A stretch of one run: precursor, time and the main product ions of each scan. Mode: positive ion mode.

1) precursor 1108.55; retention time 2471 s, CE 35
(465.24 14)
(627.24 27)
(644.31 60)
(763.37 21)
(823.58 20)
(829.63 16)
(882.37 33)
(932.38 15)
(944.12 18)
(1045.63 18)
(1080.58 17)
(1089.65 24)
(1090.79 100)
(1091.65 60)

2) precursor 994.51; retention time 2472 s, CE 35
(530.24 10)
(739.37 9)
(768.32 9)
(881.16 14)
(932.55 11)
(933.65 12)
(949.62 10)
(950.54 20)
(958.40 23)
(959.51 11)
(966.65 36)
(975.69 17)
(976.55 100)
(977.51 67)

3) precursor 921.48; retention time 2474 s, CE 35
(480.45 9)
(579.39 33)
(669.44 9)
(694.55 21)
(707.59 10)
(793.58 31)
(804.46 35)
(806.58 20)
(822.44 15)
(884.74 10)
(893.49 28)
(898.55 10)
(902.39 11)
(903.49 100)

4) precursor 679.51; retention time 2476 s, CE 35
(209.17 13)
(226.14 6)
(326.37 7)
(336.07 17)
(435.32 33)
(436.30 6)
(452.49 11)
(453.46 7)
(564.98 6)
(584.95 6)
(643.23 15)
(658.99 7)
(661.13 67)
(661.80 100)

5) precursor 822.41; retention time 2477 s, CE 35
(480.25 5)
(579.22 13)
(707.57 4)
(803.83 17)
(804.49 100)

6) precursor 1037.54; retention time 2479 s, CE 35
(571.24 24)
(664.35 29)
(699.33 28)
(711.39 27)
(809.42 28)
(810.46 49)
(874.47 34)
(891.46 50)
(979.67 23)
(1008.67 24)
(1018.79 77)
(1019.58 77)
(1020.47 100)
(1021.68 24)

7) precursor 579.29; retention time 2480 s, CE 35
(253.08 11)
(352.29 13)
(451.32 8)
(462.30 16)
(465.04 12)
(480.26 18)
(485.00 11)
(534.33 20)
(535.32 9)
(543.03 11)
(551.31 49)
(559.05 9)
(560.35 14)
(561.22 100)

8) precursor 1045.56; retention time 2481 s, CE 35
(521.51 14)
(741.48 10)
(758.52 14)
(845.55 10)
(983.39 10)
(997.52 15)
(1001.12 7)
(1001.73 34)
(1009.70 14)
(1010.63 11)
(1015.61 51)
(1026.88 32)
(1027.62 100)
(1028.57 63)

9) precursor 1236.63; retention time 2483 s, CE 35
(579.28 22)
(909.55 11)
(921.59 9)
(1008.55 21)
(1009.57 33)
(1121.83 15)
(1131.55 46)
(1137.48 20)
(1200.66 14)
(1201.49 12)
(1206.33 8)
(1208.60 19)
(1217.93 29)
(1218.62 100)

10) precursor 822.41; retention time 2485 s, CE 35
(579.29 12)
(707.64 6)
(803.70 14)
(804.45 100)

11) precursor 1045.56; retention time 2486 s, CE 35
(521.02 5)
(741.53 8)
(758.52 14)
(845.48 10)
(931.43 5)
(932.51 5)
(997.32 5)
(1001.71 27)
(1009.61 8)
(1010.66 9)
(1011.70 5)
(1015.64 33)
(1027.53 100)
(1028.71 29)

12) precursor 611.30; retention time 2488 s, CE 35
(328.21 10)
(383.15 27)
(496.10 48)
(497.01 12)
(517.03 14)
(566.37 12)
(567.12 10)
(575.07 11)
(583.22 12)
(590.99 18)
(592.33 26)
(593.12 100)
(594.14 27)
(601.57 9)

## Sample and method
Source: Homo sapiens
MS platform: Thermo LTQ XL
Preparation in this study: Sweat pooled, frozen, lyophilized; SDS-PAGE in 2 gels (175 ug peptides or 2 ug protein), slices excised, in-gel digested, reversed-phase nanoLC-MS/MS (Easy-Spray PepMap) on LTQ XL.
Method: gel loaded with 175ug_Peptide
Treatment: exercise on treadmill
Fraction: gel slice 10
Material: sweat
Data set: The in-gel proteomic characterization of exercise-induced sweat - (part III)
